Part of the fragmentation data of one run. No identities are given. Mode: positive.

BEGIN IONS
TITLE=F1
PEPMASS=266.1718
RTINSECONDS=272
98.971 45
121.127 43
133.028 100
137.032 41
139.824 41
140.010 54
143.992 56
160.006 85
175.085 42
176.016 41
176.085 41
182.137 51
198.055 88
211.019 42
238.015 44
242.023 54
254.129 46
256.030 44
END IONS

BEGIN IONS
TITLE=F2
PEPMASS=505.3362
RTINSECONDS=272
166.156 9
204.109 12
204.220 8
207.991 10
215.101 11
217.114 10
218.812 10
221.047 13
261.103 11
284.128 9
307.075 11
325.145 10
355.076 10
361.972 10
422.060 12
447.143 9
447.708 9
505.333 100
END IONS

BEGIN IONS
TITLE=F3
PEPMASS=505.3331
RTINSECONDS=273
105.035 7
179.172 6
206.121 6
215.124 5
230.071 5
230.944 5
249.939 7
258.866 5
269.064 5
313.202 7
319.055 5
328.340 9
387.372 5
389.369 6
412.481 5
423.193 8
455.137 7
505.334 100
END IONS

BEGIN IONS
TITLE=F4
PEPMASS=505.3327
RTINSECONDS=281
171.032 39
184.076 39
238.798 35
272.021 25
275.158 35
284.155 35
309.822 29
318.881 21
381.845 35
427.285 18
437.328 20
440.168 19
442.166 27
459.150 37
462.838 30
480.844 27
503.318 47
505.335 100
END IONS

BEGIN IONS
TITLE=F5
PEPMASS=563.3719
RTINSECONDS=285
143.107 17
194.969 14
223.067 10
256.955 13
271.008 28
302.367 17
335.232 16
337.107 14
338.099 18
339.062 23
369.057 10
371.248 12
406.853 19
448.298 14
476.746 19
522.768 11
556.812 17
563.371 100
END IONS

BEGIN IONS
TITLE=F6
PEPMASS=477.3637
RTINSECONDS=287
109.102 7
139.111 11
152.924 7
185.106 11
187.093 8
191.061 10
223.084 10
231.774 9
250.175 100
250.208 7
251.175 17
298.135 11
311.678 7
319.162 7
321.252 10
326.155 7
333.020 10
475.344 7
END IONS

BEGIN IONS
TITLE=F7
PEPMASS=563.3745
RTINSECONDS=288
267.123 4
271.152 3
285.159 4
320.123 3
337.093 4
371.240 3
380.901 3
383.874 3
392.821 2
397.827 3
417.220 3
453.504 3
476.179 3
501.741 3
517.195 3
525.425 3
536.450 3
563.377 100
END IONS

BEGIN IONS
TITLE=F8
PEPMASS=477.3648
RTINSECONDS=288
110.092 14
130.064 13
132.078 13
160.035 13
205.191 10
207.828 18
224.931 12
233.042 14
243.177 12
250.179 100
251.186 22
253.188 15
277.872 14
284.150 14
334.205 15
383.196 11
393.839 14
401.181 15
END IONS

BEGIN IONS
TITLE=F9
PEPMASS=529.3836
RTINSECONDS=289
123.119 44
140.145 30
216.034 30
227.065 26
256.850 29
286.960 30
308.871 31
314.885 26
323.888 32
335.174 30
342.271 33
369.272 30
376.903 35
482.384 100
483.399 27
484.414 25
522.719 37
529.387 24
END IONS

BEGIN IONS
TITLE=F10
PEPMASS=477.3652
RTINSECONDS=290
132.082 12
154.168 12
170.092 8
171.092 11
226.960 10
235.813 9
250.176 100
251.179 9
252.186 9
273.135 8
276.058 11
306.863 8
310.952 8
328.179 8
337.898 9
373.115 8
390.832 11
397.181 8
END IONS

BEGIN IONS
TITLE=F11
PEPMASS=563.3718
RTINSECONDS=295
133.988 28
136.976 27
151.060 30
213.120 31
234.914 31
280.926 26
318.191 26
337.232 26
345.047 38
370.829 43
399.205 38
431.268 33
478.333 28
501.219 24
505.385 30
533.769 29
561.353 38
563.377 100
END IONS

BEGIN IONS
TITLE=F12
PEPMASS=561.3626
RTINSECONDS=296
237.033 37
250.938 33
274.835 27
288.929 27
297.074 50
309.910 30
315.064 30
328.870 40
350.850 43
412.756 29
427.099 42
434.183 27
449.165 27
453.521 36
482.832 33
495.182 39
559.138 34
561.358 100
END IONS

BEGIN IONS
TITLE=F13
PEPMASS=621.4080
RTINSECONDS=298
106.071 30
158.962 29
214.914 28
274.195 35
290.195 31
311.176 40
316.830 39
344.223 35
353.794 36
353.944 37
365.822 29
380.994 29
408.843 37
453.822 36
460.824 41
481.792 28
574.740 40
621.411 100
END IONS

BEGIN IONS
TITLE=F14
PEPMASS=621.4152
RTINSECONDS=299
107.968 11
135.008 13
159.160 15
199.092 12
237.883 19
269.898 12
307.864 12
321.060 13
366.839 12
373.221 12
377.850 13
389.270 16
396.177 16
476.064 14
524.913 12
540.310 12
542.004 18
621.413 100
END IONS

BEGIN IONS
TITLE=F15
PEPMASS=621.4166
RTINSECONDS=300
155.068 4
156.955 3
177.135 3
199.092 4
230.107 3
255.171 3
273.161 3
300.884 3
316.178 3
336.702 3
352.978 3
358.440 3
474.905 3
489.274 3
526.729 3
551.087 3
596.825 3
621.420 100
END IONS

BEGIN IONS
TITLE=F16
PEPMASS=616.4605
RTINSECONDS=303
133.979 32
168.209 45
192.042 37
200.933 33
299.043 44
319.179 39
321.209 35
337.045 40
352.089 100
364.023 34
383.262 31
391.977 50
406.159 41
439.057 40
507.813 37
509.892 34
571.371 40
599.683 37
END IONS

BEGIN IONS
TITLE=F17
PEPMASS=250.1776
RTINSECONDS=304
107.070 35
110.042 40
124.131 21
134.941 22
150.054 36
158.922 36
196.063 100
205.003 39
233.112 22
END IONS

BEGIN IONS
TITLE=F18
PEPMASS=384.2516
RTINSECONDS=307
96.045 39
122.059 19
138.091 37
139.096 35
140.096 20
155.086 29
157.100 19
158.937 22
164.106 46
166.087 46
171.112 35
175.120 23
197.104 27
201.092 19
206.114 100
207.114 25
235.061 19
255.165 20
END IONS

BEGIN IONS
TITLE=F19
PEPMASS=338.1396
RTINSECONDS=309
97.963 18
119.090 19
166.066 20
167.086 16
177.069 20
179.037 22
179.088 20
180.085 17
183.082 16
195.086 17
210.056 29
211.124 28
212.947 18
223.113 18
232.135 17
259.216 16
267.102 100
268.100 35
END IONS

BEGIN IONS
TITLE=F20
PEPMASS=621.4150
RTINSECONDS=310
133.974 19
231.065 22
253.946 19
274.083 22
299.003 28
352.198 26
353.836 22
375.004 20
402.845 26
430.877 22
440.177 23
501.827 22
533.086 22
573.138 24
579.311 26
619.401 52
619.487 21
621.423 100
END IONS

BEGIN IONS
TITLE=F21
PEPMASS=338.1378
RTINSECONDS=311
165.047 18
166.071 17
167.093 18
179.085 32
180.085 17
181.067 16
183.074 18
189.938 18
194.072 43
195.076 17
205.063 17
210.062 20
253.074 17
266.789 22
267.099 100
268.044 18
268.109 23
302.849 18
END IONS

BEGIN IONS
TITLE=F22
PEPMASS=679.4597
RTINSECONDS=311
156.946 70
158.962 52
288.922 56
304.896 46
307.128 60
312.160 43
342.855 47
399.015 41
420.855 43
447.228 40
448.871 48
471.295 44
480.788 40
486.830 46
558.965 43
582.097 42
633.991 58
679.452 100
END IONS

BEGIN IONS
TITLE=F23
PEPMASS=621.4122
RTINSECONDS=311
109.100 43
135.010 38
170.829 47
265.168 35
277.100 52
285.778 32
302.908 34
341.224 32
351.160 33
396.324 55
448.024 35
510.176 43
540.741 35
561.137 33
565.961 47
592.594 49
614.350 33
619.403 100
END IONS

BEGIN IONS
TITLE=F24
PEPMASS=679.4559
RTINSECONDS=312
131.062 22
134.879 18
290.684 17
326.946 15
347.358 14
360.122 13
362.055 14
371.163 13
371.251 13
389.267 14
434.860 14
437.125 16
437.195 14
441.819 15
538.272 13
610.129 19
673.688 18
679.464 100
END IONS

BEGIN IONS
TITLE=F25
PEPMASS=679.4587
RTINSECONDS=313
179.077 7
192.948 6
241.080 6
306.953 6
393.421 8
395.789 7
410.233 7
412.477 7
426.167 7
426.520 7
427.051 7
436.817 7
498.856 7
542.163 7
555.151 8
604.499 7
633.866 7
679.463 100
END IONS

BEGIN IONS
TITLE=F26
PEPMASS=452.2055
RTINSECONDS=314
96.895 24
103.051 29
115.048 24
120.078 72
121.065 86
132.085 31
141.071 27
161.090 22
178.090 26
203.073 24
219.062 100
220.074 27
231.062 49
259.055 34
276.083 41
332.167 27
395.124 53
396.142 22
END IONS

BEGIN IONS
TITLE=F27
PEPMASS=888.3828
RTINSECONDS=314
226.954 37
261.116 37
287.857 36
302.942 40
303.129 45
337.759 48
342.398 34
395.088 38
400.826 38
431.199 34
437.196 100
438.203 62
456.868 40
501.251 34
600.834 35
684.107 40
713.213 39
886.452 36
END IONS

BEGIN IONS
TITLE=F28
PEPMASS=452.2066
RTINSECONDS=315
105.074 33
115.054 35
119.906 32
121.062 90
149.022 36
165.922 32
191.069 50
219.064 100
220.065 68
248.052 32
276.089 73
290.067 72
332.147 70
365.065 46
365.114 35
380.088 33
395.105 84
396.157 38
END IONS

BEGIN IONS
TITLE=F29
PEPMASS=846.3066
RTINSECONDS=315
239.796 7
326.122 7
327.180 7
349.089 7
349.815 8
365.064 28
380.083 24
387.043 7
394.847 7
394.982 7
395.110 100
395.168 7
396.116 16
397.130 10
467.793 7
477.194 8
511.044 8
515.811 8
END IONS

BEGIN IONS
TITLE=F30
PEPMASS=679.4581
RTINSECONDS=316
225.111 3
227.128 5
311.956 3
316.129 3
335.068 3
365.735 3
380.093 4
388.678 4
392.880 4
474.198 5
475.196 4
476.194 3
487.320 3
579.066 3
614.217 3
677.371 3
677.853 3
679.461 100
END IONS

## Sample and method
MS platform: maXis
Run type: standard
Method: Bruker maXis qTOF, positive ESI, C18 reversed phase LC-MS/MS
Material: natural product library compound MLS001140934
Title: NIH Natural Products Library
